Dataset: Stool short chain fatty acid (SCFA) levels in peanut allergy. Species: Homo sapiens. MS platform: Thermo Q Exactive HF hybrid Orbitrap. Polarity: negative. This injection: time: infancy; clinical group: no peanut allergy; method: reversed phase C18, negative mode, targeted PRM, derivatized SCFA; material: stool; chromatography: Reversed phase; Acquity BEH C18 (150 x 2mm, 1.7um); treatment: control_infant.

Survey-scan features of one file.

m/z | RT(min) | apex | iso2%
160.982 | 6.13 | 5.8e3 | -
235.990 | 6.14 | 1.8e4 | -
317.946 | 6.14 | 8.4e3 | -
237.898 | 6.14 | 6.3e3 | -
372.903 | 6.14 | 6.1e3 | -
161.045 | 6.14 | 5.9e3 | -
174.996 | 6.14 | 7.6e3 | -
191.931 | 6.15 | 6.6e3 | -
207.008 | 6.16 | 5.6e3 | -
213.887 | 6.16 | 6.2e3 | -
302.899 | 6.16 | 1.1e4 | -
407.206 | 6.17 | 2.3e4 | -
421.011 | 6.17 | 1.1e4 | -
419.013 | 6.18 | 1.3e4 | -
202.918 | 6.18 | 6.5e3 | -
235.990 | 6.18 | 1.7e4 | -
241.102 | 6.18 | 1.1e4 | -
207.984 | 6.18 | 7.2e3 | -
242.875 | 6.19 | 6.3e3 | -
242.990 | 6.20 | 6.5e3 | -
238.083 | 6.20 | 2.3e4 | -
235.861 | 6.20 | 1.6e4 | -
216.937 | 6.21 | 1.2e4 | -
236.912 | 6.21 | 6.7e3 | -
174.998 | 6.21 | 6.1e3 | -
314.874 | 6.21 | 6.3e3 | -
338.082 | 6.21 | 5.6e3 | -
181.009 | 6.21 | 5.5e3 | -
218.963 | 6.22 | 7.6e3 | -
235.990 | 6.23 | 1.7e4 | -
195.907 | 6.23 | 5.9e3 | -
174.828 | 6.23 | 5.5e3 | -
247.924 | 6.23 | 1.6e4 | -
207.984 | 6.23 | 8.3e3 | -
196.895 | 6.23 | 8.3e3 | -
429.860 | 6.23 | 5.9e3 | -
174.997 | 6.23 | 7.2e3 | -
288.937 | 6.25 | 6.7e3 | -
333.939 | 6.25 | 6.6e3 | -
212.911 | 6.25 | 6.1e3 | -
209.921 | 6.25 | 2.2e4 | -
235.862 | 6.25 | 1.7e4 | -
207.878 | 6.25 | 8.1e3 | -
266.924 | 6.25 | 5.8e3 | -
353.959 | 6.26 | 1.6e4 | -
320.064 | 6.26 | 7.4e3 | -
352.873 | 6.26 | 1.0e4 | -
230.900 | 6.27 | 5.7e3 | -
332.922 | 6.27 | 5.6e3 | -
355.957 | 6.27 | 1.1e4 | -
375.006 | 6.28 | 2.9e4 | -
377.003 | 6.28 | 1.8e4 | -
346.103 | 6.28 | 1.6e4 | -
396.051 | 6.28 | 1.1e4 | -
324.121 | 6.28 | 2.6e4 | -
392.108 | 6.29 | 1.1e4 | -
171.027 | 6.29 | 5.9e3 | -
287.913 | 6.29 | 5.5e3 | -
320.118 | 6.30 | 7.3e3 | -
174.997 | 6.30 | 7.2e3 | -
239.129 | 6.30 | 7.0e3 | -
169.050 | 6.31 | 5.9e3 | -
308.998 | 6.31 | 6.8e3 | -
257.919 | 6.32 | 7.1e3 | -
171.019 | 6.32 | 5.9e3 | -
242.875 | 6.32 | 5.8e3 | -
315.087 | 6.32 | 5.6e3 | -
279.110 | 6.32 | 2.3e4 | -
214.049 | 6.32 | 5.9e3 | -
193.926 | 6.32 | 8.2e3 | -
213.887 | 6.32 | 6.2e3 | -
260.005 | 6.33 | 6.0e3 | -
282.074 | 6.33 | 1.6e4 | -
163.039 | 6.33 | 6.5e3 | -
235.990 | 6.34 | 1.7e4 | -
219.845 | 6.34 | 1.7e4 | -
161.849 | 6.34 | 5.5e3 | -
252.026 | 6.36 | 6.5e3 | -
156.925 | 6.37 | 6.4e3 | -
195.924 | 6.37 | 6.0e3 | -
175.887 | 6.37 | 5.7e3 | -
233.911 | 6.37 | 5.5e3 | -
272.921 | 6.38 | 5.9e3 | -
181.011 | 6.38 | 5.5e3 | -
235.990 | 6.38 | 1.6e4 | -
173.023 | 6.39 | 1.2e4 | -
248.919 | 6.39 | 5.5e3 | -
321.912 | 6.39 | 6.1e3 | -
174.998 | 6.41 | 7.9e3 | -
166.014 | 6.41 | 2.7e4 | -
235.862 | 6.41 | 1.7e4 | -
187.038 | 6.41 | 8.7e3 | -
311.875 | 6.42 | 8.2e3 | -
168.002 | 6.43 | 8.4e3 | -
191.931 | 6.43 | 5.5e3 | -
235.990 | 6.43 | 1.7e4 | -
191.019 | 6.43 | 1.1e4 | -
337.889 | 6.44 | 6.3e3 | -
204.937 | 6.45 | 5.7e3 | -
228.964 | 6.45 | 8.6e3 | -
264.063 | 6.46 | 9.8e3 | -
327.860 | 6.46 | 6.6e3 | -
287.089 | 6.46 | 6.3e3 | -
191.930 | 6.46 | 5.8e3 | -
320.904 | 6.47 | 5.6e3 | -
346.124 | 6.47 | 2.4e4 | -
151.039 | 6.47 | 1.3e4 | -
201.802 | 6.47 | 7.3e3 | -
159.102 | 6.47 | 7.0e3 | -
160.915 | 6.47 | 6.6e3 | -
235.863 | 6.48 | 1.4e4 | -
217.013 | 6.48 | 6.2e3 | -
156.925 | 6.48 | 5.6e3 | -
372.903 | 6.48 | 6.2e3 | -
256.847 | 6.48 | 5.5e3 | -
206.988 | 6.49 | 1.1e4 | -
333.899 | 6.49 | 8.2e3 | -
207.984 | 6.49 | 7.1e3 | -
272.921 | 6.50 | 5.8e3 | -
212.995 | 6.50 | 5.6e3 | -
321.943 | 6.50 | 6.6e3 | -
252.099 | 6.51 | 1.5e4 | -
164.835 | 6.52 | 7.4e3 | -
307.917 | 6.52 | 6.6e3 | -
259.856 | 6.52 | 6.1e3 | -
216.870 | 6.53 | 6.1e3 | -
281.026 | 6.53 | 6.6e3 | -
191.931 | 6.54 | 6.0e3 | -
207.984 | 6.54 | 7.4e3 | -
231.029 | 6.54 | 5.7e3 | -
161.849 | 6.54 | 5.5e3 | -
355.862 | 6.54 | 6.6e3 | -
302.991 | 6.54 | 6.5e3 | -
363.029 | 6.54 | 6.4e3 | -
243.010 | 6.55 | 5.9e3 | -
174.998 | 6.55 | 8.5e3 | -
269.926 | 6.55 | 5.6e3 | -
160.982 | 6.55 | 5.6e3 | -
318.875 | 6.55 | 5.5e3 | -
492.182 | 6.56 | 5.9e3 | -
176.952 | 6.56 | 8.0e3 | -
336.042 | 6.57 | 6.3e3 | -
363.870 | 6.57 | 5.5e3 | -
250.084 | 6.57 | 6.3e3 | -
310.051 | 6.58 | 9.5e3 | -
235.990 | 6.58 | 1.7e4 | -
207.984 | 6.58 | 7.7e3 | -
174.828 | 6.59 | 5.9e3 | -
301.079 | 6.59 | 1.5e4 | -
274.061 | 6.59 | 1.4e4 | -
336.972 | 6.59 | 8.4e3 | -
306.071 | 6.59 | 8.0e3 | -
276.057 | 6.59 | 5.5e3 | -
334.975 | 6.60 | 1.2e4 | -
161.902 | 6.60 | 6.4e3 | -
209.079 | 6.60 | 7.7e3 | -
256.955 | 6.60 | 6.1e3 | -
362.876 | 6.61 | 1.6e4 | -
171.027 | 6.62 | 5.9e3 | -
216.869 | 6.62 | 5.6e3 | -
289.906 | 6.63 | 2.6e4 | -
309.964 | 6.63 | 1.9e4 | -
235.863 | 6.63 | 1.3e4 | -
287.089 | 6.63 | 5.8e3 | -
291.903 | 6.64 | 1.7e4 | -
172.831 | 6.64 | 7.4e3 | -
301.932 | 6.64 | 7.2e3 | -
299.935 | 6.65 | 1.8e4 | -
211.046 | 6.65 | 1.5e4 | -
252.099 | 6.65 | 8.1e3 | -
235.990 | 6.65 | 1.6e4 | -
174.996 | 6.65 | 7.8e3 | -
181.937 | 6.65 | 6.4e3 | -
207.008 | 6.65 | 6.2e3 | -
197.043 | 6.65 | 5.7e3 | -
302.079 | 6.65 | 7.0e3 | -
242.875 | 6.65 | 6.5e3 | -
231.871 | 6.65 | 6.0e3 | -
269.926 | 6.65 | 5.6e3 | -
386.232 | 6.67 | 2.8e4 | -
174.914 | 6.67 | 8.3e3 | -
327.860 | 6.67 | 6.1e3 | -
422.209 | 6.68 | 2.2e4 | 27
449.228 | 6.68 | 1.8e4 | -
235.049 | 6.68 | 1.5e4 | -
297.048 | 6.68 | 1.4e4 | -
272.026 | 6.68 | 8.7e3 | -
270.029 | 6.69 | 2.7e4 | -
194.906 | 6.69 | 7.9e3 | -
211.992 | 6.69 | 7.6e3 | -
273.924 | 6.69 | 6.2e3 | -
248.919 | 6.69 | 5.5e3 | -
235.990 | 6.69 | 1.6e4 | -
243.010 | 6.69 | 6.8e3 | -
230.900 | 6.69 | 6.5e3 | -
174.828 | 6.69 | 5.5e3 | -
265.011 | 6.70 | 5.6e3 | -
345.038 | 6.70 | 6.1e3 | -
160.915 | 6.71 | 6.9e3 | -
195.025 | 6.71 | 5.7e3 | -
235.020 | 6.71 | 5.5e3 | -
238.047 | 6.71 | 1.2e4 | -
174.998 | 6.71 | 7.2e3 | -
252.996 | 6.71 | 6.3e3 | -
163.039 | 6.71 | 5.7e3 | -
218.988 | 6.72 | 1.1e4 | -
249.032 | 6.72 | 7.9e3 | -
320.904 | 6.72 | 5.7e3 | -
364.157 | 6.72 | 5.6e3 | -
267.887 | 6.74 | 6.2e3 | -
310.069 | 6.74 | 5.7e3 | -
292.131 | 6.75 | 1.8e4 | -
264.063 | 6.75 | 1.5e4 | -
174.001 | 6.75 | 6.0e3 | -
181.009 | 6.76 | 9.4e3 | -
256.847 | 6.76 | 7.0e3 | -
167.071 | 6.76 | 5.6e3 | -
360.121 | 6.77 | 1.1e4 | -
203.013 | 6.77 | 7.1e3 | -
222.052 | 6.77 | 6.8e3 | -
296.891 | 6.77 | 7.3e3 | -
207.984 | 6.77 | 7.5e3 | -
159.886 | 6.77 | 5.8e3 | -
235.990 | 6.78 | 1.6e4 | -
253.011 | 6.79 | 9.4e3 | -
156.915 | 6.79 | 6.8e3 | -
242.875 | 6.79 | 6.3e3 | -
161.045 | 6.79 | 5.8e3 | -
212.995 | 6.80 | 1.1e4 | -
172.831 | 6.80 | 7.0e3 | -
399.010 | 6.80 | 6.2e3 | -
235.861 | 6.80 | 1.6e4 | -
357.121 | 6.80 | 8.1e3 | -
488.829 | 6.81 | 6.1e3 | -
191.931 | 6.81 | 6.1e3 | -
252.996 | 6.81 | 6.0e3 | -
165.030 | 6.82 | 8.9e3 | -
295.882 | 6.82 | 6.0e3 | -
213.158 | 6.82 | 1.4e4 | -
240.929 | 6.82 | 1.4e4 | -
317.831 | 6.82 | 8.0e3 | -
207.060 | 6.83 | 8.4e3 | -
233.004 | 6.83 | 5.7e3 | -
199.002 | 6.83 | 5.8e3 | -
265.011 | 6.84 | 6.6e3 | -
235.020 | 6.84 | 5.8e3 | -
178.993 | 6.85 | 1.4e4 | -
242.034 | 6.85 | 5.8e3 | -
278.078 | 6.85 | 2.0e4 | -
257.026 | 6.85 | 1.3e4 | -
166.926 | 6.85 | 9.0e3 | -
442.895 | 6.85 | 8.7e3 | -
429.860 | 6.85 | 7.1e3 | -
315.834 | 6.86 | 1.2e4 | -
375.878 | 6.86 | 1.2e4 | -
227.967 | 6.86 | 1.0e4 | -
182.977 | 6.86 | 8.3e3 | -
159.886 | 6.86 | 7.3e3 | -
188.933 | 6.86 | 1.1e4 | -
267.010 | 6.87 | 1.7e4 | -
466.193 | 6.87 | 2.4e4 | -
166.907 | 6.87 | 2.2e4 | -
296.089 | 6.87 | 1.6e4 | -
484.124 | 6.88 | 3.0e4 | -
230.766 | 6.88 | 3.0e4 | -
289.121 | 6.88 | 2.2e4 | -
250.145 | 6.88 | 1.8e4 | -
251.008 | 6.88 | 1.7e4 | -
289.012 | 6.88 | 1.4e4 | -
295.029 | 6.88 | 2.2e4 | -
426.210 | 6.88 | 1.9e4 | -
254.990 | 6.88 | 1.8e4 | -
341.127 | 6.88 | 1.5e4 | -
302.991 | 6.88 | 1.2e4 | -
176.817 | 6.89 | 2.8e4 | -
234.761 | 6.89 | 2.6e4 | -
461.177 | 6.89 | 2.5e4 | -
312.996 | 6.89 | 2.5e4 | -
269.006 | 6.89 | 2.3e4 | -
277.097 | 6.89 | 2.0e4 | -
321.032 | 6.89 | 1.9e4 | -
169.091 | 6.89 | 1.8e4 | -
306.997 | 6.89 | 1.7e4 | -
159.981 | 6.89 | 1.6e4 | -
191.019 | 6.89 | 1.2e4 | -
349.996 | 6.89 | 1.1e4 | -
224.999 | 6.90 | 2.6e4 | -
211.092 | 6.90 | 1.9e4 | -
462.187 | 6.90 | 1.8e4 | -
293.031 | 6.90 | 1.8e4 | -
285.001 | 6.90 | 1.8e4 | -
317.007 | 6.90 | 1.7e4 | -
326.091 | 6.90 | 1.6e4 | -
283.021 | 6.90 | 1.4e4 | -
304.914 | 6.90 | 1.4e4 | -
334.998 | 6.90 | 1.2e4 | -
153.052 | 6.91 | 2.9e4 | -
446.906 | 6.91 | 2.3e4 | -
251.149 | 6.91 | 2.0e4 | -
228.909 | 6.91 | 1.8e4 | -
343.868 | 6.91 | 1.7e4 | -
459.098 | 6.91 | 1.5e4 | -
287.906 | 6.91 | 1.3e4 | -
343.906 | 6.91 | 1.2e4 | -
322.022 | 6.91 | 2.6e4 | -
250.995 | 6.91 | 2.0e4 | -
287.033 | 6.91 | 1.9e4 | -
209.927 | 6.92 | 3.0e4 | -
305.001 | 6.92 | 2.5e4 | -
161.893 | 6.92 | 1.6e4 | -
164.895 | 6.92 | 1.5e4 | -
391.110 | 6.92 | 1.5e4 | -
153.932 | 6.92 | 1.9e4 | -
154.990 | 6.92 | 1.1e4 | -
403.879 | 6.92 | 9.9e3 | -
171.007 | 6.93 | 1.9e4 | -
239.015 | 6.93 | 1.8e4 | -
223.902 | 6.93 | 1.7e4 | -
155.873 | 6.93 | 1.6e4 | -
308.989 | 6.93 | 1.4e4 | -
399.920 | 6.93 | 1.4e4 | -
201.906 | 6.93 | 1.3e4 | -
173.003 | 6.93 | 1.3e4 | -
200.998 | 6.93 | 1.2e4 | -
233.947 | 6.93 | 1.6e4 | -
282.954 | 6.93 | 1.5e4 | -
163.941 | 6.93 | 1.3e4 | -
326.009 | 6.93 | 1.1e4 | -
420.983 | 6.94 | 1.5e4 | -
308.917 | 6.94 | 1.3e4 | -
224.921 | 6.94 | 1.3e4 | -
305.972 | 6.94 | 1.3e4 | -
260.005 | 6.94 | 7.8e3 | -
234.052 | 6.94 | 2.4e4 | -
308.959 | 6.94 | 1.6e4 | -
477.097 | 6.94 | 1.6e4 | -
325.863 | 6.94 | 1.4e4 | -
329.839 | 6.94 | 1.3e4 | -
309.857 | 6.94 | 1.1e4 | -
352.996 | 6.94 | 1.6e4 | -
234.912 | 6.94 | 1.5e4 | -
289.937 | 6.94 | 8.7e3 | -
235.991 | 6.95 | 1.8e4 | -
276.061 | 6.95 | 1.5e4 | -
332.938 | 6.95 | 1.3e4 | -
218.321 | 6.95 | 1.2e4 | -
164.035 | 6.95 | 1.1e4 | -
330.900 | 6.95 | 8.3e3 | -
281.006 | 6.95 | 6.7e3 | -
279.955 | 6.95 | 1.5e4 | -
159.066 | 6.95 | 9.4e3 | -
242.875 | 6.95 | 8.0e3 | -
308.998 | 6.95 | 6.8e3 | -
324.859 | 6.96 | 8.7e3 | -
155.931 | 6.96 | 7.5e3 | -
173.996 | 6.96 | 6.5e3 | -
160.982 | 6.96 | 6.4e3 | -
157.050 | 6.96 | 1.0e4 | -
252.995 | 6.96 | 8.4e3 | -
165.055 | 6.96 | 7.7e3 | -
322.887 | 6.96 | 7.4e3 | -
291.865 | 6.97 | 7.4e3 | -
436.878 | 6.97 | 7.0e3 | -
262.852 | 6.97 | 9.4e3 | -
242.009 | 6.97 | 6.4e3 | -
229.937 | 6.97 | 5.9e3 | -
235.861 | 6.98 | 1.6e4 | -
208.127 | 6.98 | 1.2e4 | -
213.161 | 6.98 | 9.0e3 | -
174.997 | 6.98 | 8.0e3 | -
342.825 | 6.98 | 7.8e3 | -
233.003 | 6.98 | 6.1e3 | -
189.870 | 6.98 | 1.3e4 | -
208.837 | 6.98 | 8.7e3 | -
303.028 | 6.98 | 7.6e3 | -
160.915 | 6.98 | 6.1e3 | -
316.094 | 6.99 | 1.6e4 | -
305.918 | 6.99 | 6.2e3 | -
267.909 | 7.00 | 1.1e4 | -
218.988 | 7.00 | 9.2e3 | -
179.841 | 7.00 | 8.3e3 | -
163.039 | 7.00 | 6.4e3 | -
213.056 | 7.00 | 3.1e4 | -
209.921 | 7.00 | 2.0e4 | -
387.107 | 7.00 | 1.5e4 | -
350.859 | 7.00 | 8.1e3 | -
291.884 | 7.00 | 6.7e3 | -
333.899 | 7.00 | 6.6e3 | -
206.840 | 7.00 | 6.1e3 | -
285.017 | 7.00 | 5.9e3 | -
309.880 | 7.01 | 8.4e3 | -
233.003 | 7.01 | 5.5e3 | -
205.073 | 7.01 | 8.7e3 | -
313.032 | 7.01 | 6.4e3 | -
218.934 | 7.01 | 5.5e3 | -
235.991 | 7.02 | 1.5e4 | -
318.875 | 7.02 | 5.8e3 | -
247.924 | 7.02 | 1.3e4 | -
265.887 | 7.02 | 8.8e3 | -
195.002 | 7.03 | 9.1e3 | -
